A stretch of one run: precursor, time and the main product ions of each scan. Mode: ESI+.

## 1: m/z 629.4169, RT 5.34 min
107.085 268; 109.101 209; 117.068 300; 133.100 194; 149.058 212; 171.102 401
179.064 187; 227.130 869; 228.135 221; 267.177 258; 316.226 571; 317.177 207
319.225 266; 337.102 999; 395.234 194; 397.219 490; 405.217 207; 609.368 354
613.335 212; 626.343 276; 627.344 352; 627.379 327

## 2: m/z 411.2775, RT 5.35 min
103.108 494; 123.084 582; 123.119 582; 129.070 571; 147.080 626; 147.974 549
156.089 549; 160.130 571; 179.045 516; 189.118 527; 194.047 516; 195.101 593
207.123 549; 211.097 999; 219.068 659; 251.160 516; 257.041 659; 280.194 560
295.226 549; 301.132 648; 320.225 593; 384.339 560

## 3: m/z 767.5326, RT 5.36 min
105.066 500; 125.096 676; 135.119 468; 171.097 635; 173.091 447; 207.099 687
211.096 557; 227.129 775; 251.123 520; 353.233 473; 365.206 489; 381.228 546
411.230 827; 423.234 520; 437.216 692; 438.228 500; 579.348 999; 580.350 452
595.285 447; 764.396 728; 765.410 790; 765.465 583

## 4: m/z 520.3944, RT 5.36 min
105.069 127; 109.099 147; 123.084 198; 124.998 143; 143.084 143; 163.107 119
171.099 161; 184.073 999; 192.140 119; 207.093 123; 261.103 172; 276.129 147
305.176 131; 347.215 147; 364.186 125; 377.226 164; 403.204 188; 459.266 119
461.285 121; 461.331 168; 501.269 139; 517.309 406

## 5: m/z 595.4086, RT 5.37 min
109.063 268; 125.062 329; 125.098 318; 165.088 235; 181.119 292; 183.104 282
209.117 308; 219.171 235; 275.122 295; 337.104 999; 338.108 563; 339.111 221
349.196 231; 407.240 392; 410.217 241; 411.239 275; 417.730 228; 438.245 251
455.219 255; 592.315 235; 592.374 406; 593.347 925

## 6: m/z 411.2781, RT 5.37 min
45.985 799; 99.044 799; 100.076 742; 111.008 699; 112.041 999; 116.081 699
119.082 728; 121.072 728; 121.102 728; 123.122 885; 143.085 713; 149.099 699
150.987 842; 159.030 699; 160.125 699; 198.099 699; 201.186 728; 211.104 713
214.137 742; 215.160 699; 350.262 842; 409.273 870

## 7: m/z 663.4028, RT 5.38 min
107.085 149; 125.096 134; 163.110 174; 165.091 142; 171.100 150; 181.125 150
209.115 236; 211.095 242; 213.129 218; 227.127 170; 231.099 180; 249.111 897
250.118 149; 277.176 151; 351.220 149; 437.215 211; 438.219 133; 463.296 168
475.232 999; 476.229 227; 661.376 400; 663.410 400

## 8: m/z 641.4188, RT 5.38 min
107.085 438; 125.096 548; 135.080 237; 135.117 329; 145.101 273; 153.093 368
163.112 940; 171.103 553; 181.122 221; 193.130 232; 209.119 559; 210.125 284
227.128 999; 228.127 277; 329.174 598; 333.202 228; 379.210 289; 397.222 769
415.233 485; 453.247 492; 639.342 469; 639.422 293

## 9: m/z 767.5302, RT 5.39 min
153.087 279; 173.136 312; 193.079 382; 199.116 345; 211.092 532; 227.127 397
228.136 367; 251.123 312; 351.218 294; 353.229 290; 371.213 349; 381.225 488
411.233 400; 423.219 290; 437.211 371; 579.348 672; 580.354 323; 597.314 308
607.316 334; 763.424 378; 763.481 404; 765.422 999

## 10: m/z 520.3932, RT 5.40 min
62.920 35; 104.106 147; 105.109 52; 124.999 248; 159.116 42; 166.063 52
184.074 999; 185.080 116; 191.138 40; 251.123 45; 258.116 38; 264.231 38
265.150 40; 275.131 41; 333.206 38; 337.103 47; 337.272 48; 451.203 37
502.331 58; 503.342 41; 517.313 88; 518.310 52

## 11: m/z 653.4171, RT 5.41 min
111.080 98; 119.089 98; 131.084 104; 141.096 109; 147.126 113; 173.095 100
199.132 112; 221.117 100; 225.179 105; 231.093 120; 245.138 103; 251.124 101
251.142 101; 291.192 107; 337.104 999; 337.238 118; 338.111 157; 339.248 287
340.251 169; 465.244 194; 651.360 185; 651.367 122

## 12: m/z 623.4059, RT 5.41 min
107.084 226; 109.063 238; 109.103 255; 125.096 306; 171.099 461; 193.086 321
209.117 999; 211.092 240; 211.147 238; 227.129 553; 293.206 203; 351.218 226
365.242 252; 397.232 203; 435.234 925; 436.241 650; 437.218 615; 438.211 249
620.319 200; 620.357 352; 621.331 544; 621.397 638

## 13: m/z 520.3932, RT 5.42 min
98.985 42; 104.106 248; 107.084 57; 119.054 32; 123.116 33; 125.001 366
125.097 37; 135.118 44; 147.116 35; 166.064 75; 184.073 999; 185.075 179
217.118 39; 307.193 37; 337.109 31; 337.270 36; 349.191 34; 403.215 33
501.296 40; 502.323 44; 517.318 87; 518.323 58

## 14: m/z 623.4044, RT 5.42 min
123.117 273; 145.103 309; 161.125 286; 163.115 286; 171.097 483; 181.120 286
193.084 283; 209.111 483; 211.094 398; 227.126 483; 235.126 335; 247.139 276
265.162 296; 267.162 283; 421.217 276; 435.236 999; 437.214 825; 438.217 375
439.228 430; 579.320 292; 621.336 575; 621.387 411

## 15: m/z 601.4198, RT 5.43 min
97.101 221; 107.084 193; 119.088 282; 123.081 217; 123.117 255; 133.102 207
153.094 212; 171.101 754; 181.123 195; 227.128 999; 233.118 195; 245.138 253
283.164 221; 291.196 190; 365.221 195; 397.220 294; 413.252 376; 415.239 260
463.271 226; 583.353 253; 584.344 202; 599.345 419

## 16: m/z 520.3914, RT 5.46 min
93.067 117; 104.106 134; 125.001 426; 149.092 282; 151.911 113; 165.092 121
177.091 192; 181.096 142; 184.074 999; 188.159 119; 201.168 111; 261.112 157
265.167 136; 267.157 171; 277.106 119; 347.222 134; 359.228 127; 405.224 165
501.279 190; 502.292 140; 517.314 286; 518.312 295

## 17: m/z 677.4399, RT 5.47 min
105.068 386; 107.086 594; 121.104 306; 133.101 260; 159.117 300; 183.111 273
193.124 392; 205.124 288; 213.110 236; 217.131 239; 237.165 242; 263.142 260
285.158 248; 337.101 337; 337.197 303; 365.232 505; 424.325 276; 435.266 300
515.316 999; 516.321 444; 659.403 242; 675.364 821

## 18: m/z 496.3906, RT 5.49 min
119.084 38; 125.000 167; 125.069 38; 145.064 45; 159.074 38; 161.096 50
167.108 40; 177.131 36; 181.062 38; 184.074 999; 185.075 155; 185.133 41
225.080 71; 245.158 38; 249.147 48; 275.200 44; 293.170 41; 313.276 60
367.232 41; 412.318 38; 423.289 38; 494.316 79

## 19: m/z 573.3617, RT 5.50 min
97.097 50; 98.984 106; 105.073 65; 109.101 71; 125.097 70; 147.113 48
155.011 251; 163.066 81; 163.115 68; 175.111 49; 183.108 49; 195.137 50
245.132 49; 261.037 55; 261.107 47; 289.172 55; 313.274 999; 314.276 254
321.202 45; 359.182 46; 571.314 88; 571.366 59

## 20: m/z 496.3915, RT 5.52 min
95.095 77; 98.986 101; 107.084 65; 125.001 167; 127.115 79; 133.063 64
166.066 96; 175.078 67; 184.072 999; 185.079 85; 197.123 88; 217.016 67
245.071 99; 249.127 62; 259.108 87; 267.154 89; 281.162 69; 295.308 76
307.186 98; 343.188 68; 345.134 64; 379.187 69

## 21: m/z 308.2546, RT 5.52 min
95.093 123; 106.069 155; 108.046 123; 109.063 142; 111.046 131; 118.917 121
122.060 121; 123.084 137; 133.088 150; 152.142 121; 155.107 131; 157.062 131
164.105 999; 164.140 150; 174.127 155; 178.114 134; 191.163 126; 192.137 222
207.167 158; 211.101 131; 229.189 123; 293.209 206

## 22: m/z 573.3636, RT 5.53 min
98.981 189; 107.088 140; 153.087 183; 155.010 273; 171.101 285; 177.129 169
227.127 173; 245.132 136; 249.143 224; 261.112 157; 273.191 151; 313.275 999
314.277 151; 332.176 161; 337.102 413; 347.206 138; 361.219 136; 361.266 136
399.220 138; 419.246 138; 433.209 134; 571.354 220

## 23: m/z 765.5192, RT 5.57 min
125.094 328; 149.097 372; 167.102 339; 171.101 446; 211.094 287; 227.128 505
263.084 350; 351.213 586; 353.218 324; 423.179 284; 437.213 693; 481.223 295
547.311 302; 577.334 984; 578.335 306; 580.347 317; 603.371 291; 761.424 372
761.490 350; 762.405 468; 762.440 317; 763.427 999

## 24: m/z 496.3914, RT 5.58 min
98.984 59; 104.106 231; 125.000 359; 166.063 109; 184.073 999; 185.077 74
258.107 30

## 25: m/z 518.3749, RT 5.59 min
125.097 247; 146.978 302; 171.100 222; 173.094 209; 181.024 184; 184.078 255
191.098 228; 199.099 222; 201.151 241; 213.136 198; 279.157 178; 307.183 189
310.177 211; 311.218 233; 313.270 258; 361.247 225; 405.217 181; 459.244 999
460.251 431; 515.353 222; 516.294 288; 516.334 222

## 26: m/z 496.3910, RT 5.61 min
98.984 41; 104.107 166; 125.000 534; 166.061 119; 184.074 999; 185.076 68
258.111 35; 313.274 49

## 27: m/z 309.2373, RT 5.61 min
54.026 38; 95.015 44; 95.050 42; 109.029 150; 118.082 41; 119.047 38
123.046 124; 127.038 48; 131.086 39; 145.988 45; 153.095 48; 156.022 40
165.092 999; 166.096 129; 179.109 63; 193.119 49; 193.151 39; 194.122 38
205.155 67; 245.192 40; 248.025 44; 291.198 47

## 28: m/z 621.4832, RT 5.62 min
122.069 319; 125.094 642; 153.088 473; 155.109 362; 191.108 343; 203.073 401
211.145 376; 239.140 343; 245.134 459; 261.741 319; 267.171 352; 307.193 338
309.208 328; 319.219 376; 353.164 328; 381.258 372; 421.231 338; 433.286 328
503.307 352; 507.292 333; 618.363 367; 619.370 999

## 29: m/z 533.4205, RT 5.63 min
114.137 205; 114.852 205; 123.080 209; 149.093 249; 155.079 188; 161.102 188
164.082 215; 191.034 202; 225.102 195; 245.179 195; 249.142 346; 261.075 212
261.154 198; 267.155 279; 293.211 249; 345.178 192; 347.206 336; 349.194 363
417.239 383; 419.243 350; 472.396 192; 531.363 999

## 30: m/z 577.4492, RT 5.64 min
119.090 512; 133.103 403; 163.074 745; 209.075 467; 223.131 403; 227.125 452
231.131 328; 267.162 383; 275.195 318; 277.143 467; 279.182 348; 291.185 661
293.158 393; 293.204 681; 294.211 542; 295.180 422; 333.212 417; 361.196 328
363.211 502; 421.250 338; 575.315 999; 575.353 934

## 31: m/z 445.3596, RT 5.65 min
105.099 560; 117.081 648; 121.104 999; 123.075 560; 136.991 549; 137.056 571
146.106 659; 161.102 516; 162.106 571; 167.031 549; 169.109 703; 185.100 549
187.148 824; 205.151 527; 235.124 560; 254.245 527; 261.121 527; 279.099 527
321.043 538; 331.191 747; 385.231 582; 417.222 527

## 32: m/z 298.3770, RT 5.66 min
58.944 608; 107.083 567; 109.101 729; 129.072 770; 150.981 702; 151.108 715
158.045 554; 158.195 756; 159.195 621; 163.110 661; 169.104 756; 170.106 594
176.808 770; 181.115 540; 186.221 999; 211.055 634; 217.124 675; 234.811 594
252.905 634; 255.104 554; 258.000 688; 263.110 756

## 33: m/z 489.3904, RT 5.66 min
91.054 885; 118.083 482; 125.097 473; 133.069 508; 135.126 491; 163.074 684
165.089 807; 171.109 648; 183.098 517; 185.131 473; 207.101 473; 209.061 500
213.169 999; 225.077 491; 263.171 517; 265.074 491; 271.167 482; 322.273 508
429.327 473; 486.276 482; 487.261 692; 487.298 701

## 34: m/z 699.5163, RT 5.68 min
95.084 400; 105.068 285; 135.045 308; 149.136 281; 151.106 285; 159.122 331
161.093 403; 169.097 344; 196.124 281; 203.147 314; 211.097 291; 227.127 999
318.241 285; 417.269 341; 493.334 314; 509.325 285; 511.340 906; 512.340 331
681.431 668; 682.442 390; 696.438 371; 697.404 863

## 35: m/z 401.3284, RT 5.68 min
109.061 141; 109.107 150; 110.073 172; 119.088 162; 119.108 150; 146.107 150
149.094 141; 158.999 156; 171.093 141; 172.083 197; 177.006 159; 181.118 172
217.124 147; 229.078 159; 247.129 144; 256.265 165; 263.042 147; 263.071 153
268.146 159; 283.264 999; 284.265 237; 294.836 141

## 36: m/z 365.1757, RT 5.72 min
69.020 424; 99.104 616; 105.035 999; 107.045 535; 111.035 454; 119.084 424
146.113 474; 163.977 464; 165.092 444; 177.097 505; 193.123 484; 198.138 434
204.091 444; 233.184 454; 233.211 434; 247.186 434; 267.167 454; 272.032 525
274.920 505; 295.927 676; 306.173 434; 318.657 626

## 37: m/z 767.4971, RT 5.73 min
125.095 256; 165.130 241; 171.102 321; 184.075 228; 211.094 382; 235.146 216
347.210 211; 353.195 839; 365.136 336; 411.160 216; 421.247 223; 422.291 216
423.268 334; 425.235 254; 437.217 427; 438.218 274; 455.220 206; 461.320 266
579.320 999; 580.322 359; 763.419 203; 765.422 331

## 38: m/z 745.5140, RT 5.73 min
97.105 170; 125.095 548; 133.101 211; 149.099 179; 153.091 226; 165.128 191
171.104 498; 189.112 204; 227.126 999; 245.136 246; 277.178 187; 365.137 508
369.231 265; 397.225 349; 398.225 194; 405.256 172; 407.251 240; 415.230 302
521.322 170; 539.319 310; 557.326 285; 741.481 175

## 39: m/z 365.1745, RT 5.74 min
61.069 621; 102.903 694; 106.084 707; 107.049 621; 117.068 536; 130.082 634
150.110 560; 151.079 768; 158.060 670; 160.077 585; 161.138 524; 181.123 670
215.061 634; 219.054 560; 225.170 646; 249.153 999; 251.112 536; 264.257 585
289.178 609; 296.306 694; 341.200 634; 363.240 573

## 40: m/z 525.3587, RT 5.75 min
139.079 293; 145.099 288; 148.122 288; 163.137 324; 165.127 335; 167.989 278
179.108 443; 184.073 747; 201.167 304; 211.091 417; 234.086 319; 243.120 288
245.141 505; 255.238 278; 267.119 453; 281.172 782; 293.213 438; 307.281 304
333.196 304; 378.262 299; 523.306 999; 523.360 309

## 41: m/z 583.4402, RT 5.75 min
93.081 124; 105.144 139; 109.031 130; 125.058 141; 163.107 124; 171.096 118
177.171 128; 209.120 167; 217.133 135; 227.126 156; 229.162 124; 268.186 124
291.150 137; 293.244 124; 332.187 178; 348.188 137; 397.276 139; 410.245 133
413.235 120; 580.319 208; 580.357 133; 581.359 999

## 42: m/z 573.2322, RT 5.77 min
145.099 497; 149.060 801; 150.065 415; 159.117 362; 169.111 356; 183.109 380
233.081 999; 234.078 736; 237.105 450; 247.106 350; 275.165 362; 293.211 579
307.193 397; 335.184 473; 336.234 415; 381.092 806; 385.238 350; 399.247 386
451.136 625; 452.149 602; 571.307 368; 571.354 461

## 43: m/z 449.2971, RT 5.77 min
111.044 393; 115.052 426; 121.070 426; 132.090 409; 133.106 426; 137.133 418
149.062 393; 163.110 393; 165.094 467; 170.128 393; 193.143 434; 249.113 393
280.154 393; 319.169 483; 335.213 704; 339.187 409; 349.215 442; 370.881 401
389.260 762; 429.246 401; 447.282 999; 447.342 557

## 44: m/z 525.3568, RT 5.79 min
55.085 609; 107.082 655; 121.072 597; 125.102 780; 147.116 723; 149.094 849
153.121 597; 155.112 780; 163.151 597; 173.124 953; 184.082 609; 215.137 597
220.106 643; 223.130 631; 233.184 655; 241.193 597; 277.144 655; 293.206 849
330.277 609; 363.330 620; 523.326 999; 523.403 861

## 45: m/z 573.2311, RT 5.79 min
59.965 615; 107.090 999; 110.103 955; 111.084 615; 137.100 944; 145.102 823
159.127 637; 192.935 670; 205.158 604; 211.127 615; 231.136 955; 233.076 670
261.103 944; 291.196 955; 305.176 736; 305.206 790; 359.227 812; 381.090 769
413.802 615; 451.141 637; 571.336 845; 571.382 779

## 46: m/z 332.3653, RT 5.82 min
60.037 39; 81.980 46; 91.056 323; 105.034 45; 107.088 39; 149.096 48
153.925 39; 171.073 41; 185.022 41; 185.125 43; 188.828 40; 189.216 50
193.195 51; 204.048 54; 215.215 44; 240.268 999; 241.278 185; 242.280 48
246.127 50; 289.192 39; 312.328 42; 313.869 48

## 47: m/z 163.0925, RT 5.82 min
49.043 92; 52.959 119; 96.079 78; 100.003 60; 104.956 73; 105.033 999
106.037 129; 108.051 76

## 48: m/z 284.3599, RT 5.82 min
69.102 599; 95.091 872; 108.088 672; 119.089 781; 123.022 890; 124.083 400
158.854 545; 159.003 345; 162.131 981; 169.124 545; 180.150 581; 181.844 781
185.092 654; 209.075 999; 215.145 818; 221.078 963; 234.808 636; 265.156 945
265.198 654

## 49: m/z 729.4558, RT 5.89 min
107.086 270; 111.082 274; 125.094 378; 171.099 233; 172.107 196; 184.074 229
205.098 211; 227.127 623; 227.200 196; 237.124 199; 271.166 255; 291.200 192
365.136 324; 387.259 190; 391.246 192; 415.223 242; 469.351 999; 470.369 207
567.316 255; 725.430 222; 727.450 334; 729.452 298

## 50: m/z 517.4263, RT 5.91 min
97.100 354; 105.071 231; 125.098 509; 147.112 243; 158.984 243; 171.102 565
197.142 235; 209.127 235; 227.126 872; 245.135 999; 255.175 231; 267.089 247
271.121 263; 291.190 310; 299.261 255; 311.218 231; 311.261 481; 311.302 255
312.260 267; 481.351 430; 499.359 267; 515.318 382

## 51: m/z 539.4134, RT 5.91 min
121.102 208; 135.081 271; 137.094 310; 159.117 321; 184.069 216; 191.039 220
209.084 227; 211.094 263; 223.892 208; 224.118 243; 229.141 220; 240.115 208
255.143 220; 277.209 286; 293.211 227; 363.693 216; 365.139 278; 430.292 220
512.176 227; 536.332 416; 536.407 220; 537.339 999

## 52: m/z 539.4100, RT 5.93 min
114.094 214; 123.078 337; 149.093 287; 153.090 233; 161.135 203; 165.091 299
195.118 203; 195.148 233; 209.115 230; 211.090 364; 213.116 222; 263.168 253
295.181 222; 305.177 222; 306.170 329; 338.198 207; 365.134 310; 417.791 203
453.482 218; 519.332 210; 537.336 999; 537.385 283

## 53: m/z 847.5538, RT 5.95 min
97.031 90; 107.084 96; 153.090 142; 185.045 92; 227.126 156; 267.126 89
313.276 123; 347.095 263; 365.108 104; 405.137 385; 429.175 474; 430.179 128
475.329 93; 497.303 218; 498.313 107; 591.225 999; 592.227 231; 659.361 343
660.370 138; 685.407 410; 686.408 164; 845.470 163

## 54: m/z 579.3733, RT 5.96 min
109.063 272; 123.079 275; 125.093 406; 184.120 194; 187.136 182; 209.080 693
210.079 206; 211.099 218; 267.152 221; 306.149 227; 315.138 182; 369.243 224
371.254 251; 391.207 520; 392.217 284; 393.220 336; 394.257 245; 453.257 179
576.367 375; 576.846 182; 577.322 999; 577.371 714

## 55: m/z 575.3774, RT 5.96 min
86.077 80; 93.081 83; 117.070 83; 121.100 90; 209.079 147; 227.122 109
247.139 82; 267.161 154; 291.238 94; 321.238 131; 331.188 176; 365.135 161
387.206 120; 391.212 216; 393.222 97; 405.378 80; 435.196 131; 473.257 93
515.327 82; 557.294 83; 573.390 313; 575.376 999

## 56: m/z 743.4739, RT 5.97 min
97.100 87; 107.085 73; 109.101 32; 123.117 34; 125.096 264; 153.090 61
171.101 246; 177.093 36; 227.129 105; 239.237 39; 245.135 34; 313.272 68
315.145 36; 483.369 999; 484.374 277; 485.379 71; 739.446 30

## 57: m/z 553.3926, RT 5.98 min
97.099 341; 121.061 226; 125.097 288; 165.091 771; 171.105 285; 177.131 184
183.099 209; 189.085 161; 189.119 173; 193.123 375; 211.093 163; 227.132 311
233.160 175; 245.138 209; 263.198 265; 291.190 324; 298.161 177; 343.241 193
344.254 182; 365.236 320; 410.224 163; 551.352 999

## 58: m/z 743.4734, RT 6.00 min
95.084 53; 97.102 78; 107.085 62; 109.101 73; 123.117 35; 125.096 280
135.079 51; 137.133 41; 147.083 35; 155.011 63; 171.102 310; 227.129 152
239.237 51; 245.141 68; 307.192 37; 313.274 75; 314.277 43; 345.190 38
483.368 999; 484.371 295; 485.377 91; 741.423 73

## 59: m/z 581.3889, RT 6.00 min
125.096 105; 153.098 55; 154.090 49; 171.103 126; 193.088 61; 211.095 244
227.129 143; 301.142 188; 305.199 58; 369.225 54; 371.241 197; 391.212 194
392.210 69; 393.225 414; 394.232 199; 395.228 74; 437.213 118; 438.218 50
578.327 51; 578.365 129; 578.884 123; 579.317 999

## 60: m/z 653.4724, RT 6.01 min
104.106 73; 109.102 74; 119.085 65; 125.001 210; 125.094 68; 147.082 64
147.123 66; 149.099 78; 184.073 999; 185.083 89; 213.127 63; 251.144 59
253.153 69; 383.193 62; 447.285 59; 465.296 151; 466.297 61; 634.392 60
635.393 63; 649.430 71; 651.414 371; 651.914 241

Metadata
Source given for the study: LapTop
Mass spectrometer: maXis
Study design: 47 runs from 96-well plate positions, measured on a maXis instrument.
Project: LapTop v2
